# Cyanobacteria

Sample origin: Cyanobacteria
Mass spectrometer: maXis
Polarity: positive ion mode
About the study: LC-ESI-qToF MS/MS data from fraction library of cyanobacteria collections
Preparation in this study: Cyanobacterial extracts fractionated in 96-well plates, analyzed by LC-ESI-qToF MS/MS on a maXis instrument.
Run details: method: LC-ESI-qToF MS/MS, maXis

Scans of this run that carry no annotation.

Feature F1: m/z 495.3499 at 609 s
226.950 = 100
242.284 = 19
362.931 = 23
381.297 = 16
493.507 = 22

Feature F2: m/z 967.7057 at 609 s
226.955 = 5
494.565 = 47
495.300 = 100
495.573 = 23
496.302 = 38
496.573 = 5
497.302 = 9

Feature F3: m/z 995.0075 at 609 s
522.598 = 100
523.599 = 54
524.601 = 12

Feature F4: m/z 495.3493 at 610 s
157.056 = 11
159.967 = 10
164.061 = 10
166.029 = 9
170.194 = 10
173.159 = 11
210.978 = 10
226.951 = 100
227.957 = 13
242.282 = 10
249.104 = 11
270.315 = 34
290.236 = 10
351.924 = 9
360.087 = 13
362.927 = 27
406.794 = 14
413.804 = 12
425.323 = 10
434.757 = 13
445.273 = 9
455.159 = 10
459.678 = 10
463.372 = 10
471.789 = 13
474.313 = 11
492.551 = 38
493.559 = 11

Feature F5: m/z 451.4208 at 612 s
123.964 = 58
158.964 = 61
185.114 = 61
246.863 = 59
259.032 = 63
266.036 = 63
284.299 = 54
324.233 = 55
334.825 = 69
336.977 = 49
337.127 = 55
371.154 = 51
389.725 = 84
404.969 = 55
407.271 = 52
413.274 = 100
419.747 = 62
420.249 = 84
423.835 = 65
446.454 = 59
449.199 = 35
449.267 = 62
449.381 = 59

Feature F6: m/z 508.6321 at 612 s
184.884 = 64
226.957 = 100
251.809 = 57
256.301 = 69
270.308 = 64
282.313 = 55
285.330 = 58
311.033 = 57
311.177 = 60
369.265 = 54
371.149 = 67
381.297 = 58
383.121 = 55
390.881 = 84
408.795 = 52
410.478 = 61
413.277 = 73
423.331 = 64
439.159 = 54
440.143 = 57
490.546 = 58
492.552 = 39
506.207 = 63

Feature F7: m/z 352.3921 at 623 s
100.069 = 59
130.974 = 69
135.004 = 59
200.866 = 59
213.006 = 51
216.921 = 59
231.117 = 45
240.971 = 58
271.278 = 50
272.305 = 61
283.193 = 45
284.299 = 45
287.186 = 48
304.963 = 50
311.166 = 48
314.186 = 100
330.050 = 44
349.781 = 45
350.184 = 64
350.281 = 42
350.342 = 48

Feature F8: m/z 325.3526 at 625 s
49.075 = 7
158.965 = 12
192.083 = 7
197.094 = 6
245.880 = 6
249.145 = 6
261.914 = 5
266.273 = 6
282.008 = 5
282.173 = 5
284.295 = 100
285.298 = 23
286.302 = 4

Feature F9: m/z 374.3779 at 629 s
117.927 = 49
132.078 = 48
147.081 = 61
150.092 = 85
150.114 = 68
151.093 = 65
217.072 = 45
238.908 = 100
260.884 = 41
284.276 = 49
306.900 = 63
342.229 = 39
343.229 = 66
372.173 = 52
372.326 = 37

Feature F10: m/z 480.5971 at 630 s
158.962 = 46
184.889 = 45
198.824 = 55
223.089 = 53
226.952 = 55
228.271 = 78
238.115 = 60
240.264 = 46
242.279 = 100
242.921 = 54
256.292 = 64
258.284 = 47
270.312 = 65
347.288 = 58
368.126 = 54
385.181 = 49
402.131 = 55
441.292 = 41
443.733 = 45
458.834 = 49
459.269 = 58
464.526 = 56
478.348 = 58
478.740 = 56

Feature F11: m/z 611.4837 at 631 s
106.952 = 47
122.099 = 46
135.004 = 39
149.069 = 53
158.957 = 42
226.951 = 93
235.186 = 48
238.908 = 42
269.168 = 45
282.320 = 42
287.824 = 46
295.830 = 46
301.719 = 53
319.065 = 48
361.354 = 43
411.124 = 47
455.048 = 46
456.846 = 51
509.320 = 63
520.619 = 47
549.298 = 41
567.596 = 39
572.271 = 42
573.337 = 48
592.746 = 44
600.933 = 46
609.311 = 100
609.447 = 40

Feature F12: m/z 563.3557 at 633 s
158.963 = 55
226.949 = 100
227.948 = 15
292.300 = 15
331.885 = 17
337.028 = 15
362.926 = 72
405.205 = 16
407.231 = 20
430.911 = 48
433.197 = 18
434.244 = 25
435.255 = 56
438.250 = 19
447.200 = 16
448.218 = 18
461.230 = 26
463.235 = 17
500.260 = 16
506.229 = 26
517.259 = 25
521.295 = 18
535.272 = 45
535.302 = 24
536.263 = 24
536.306 = 22
560.463 = 19
561.406 = 38
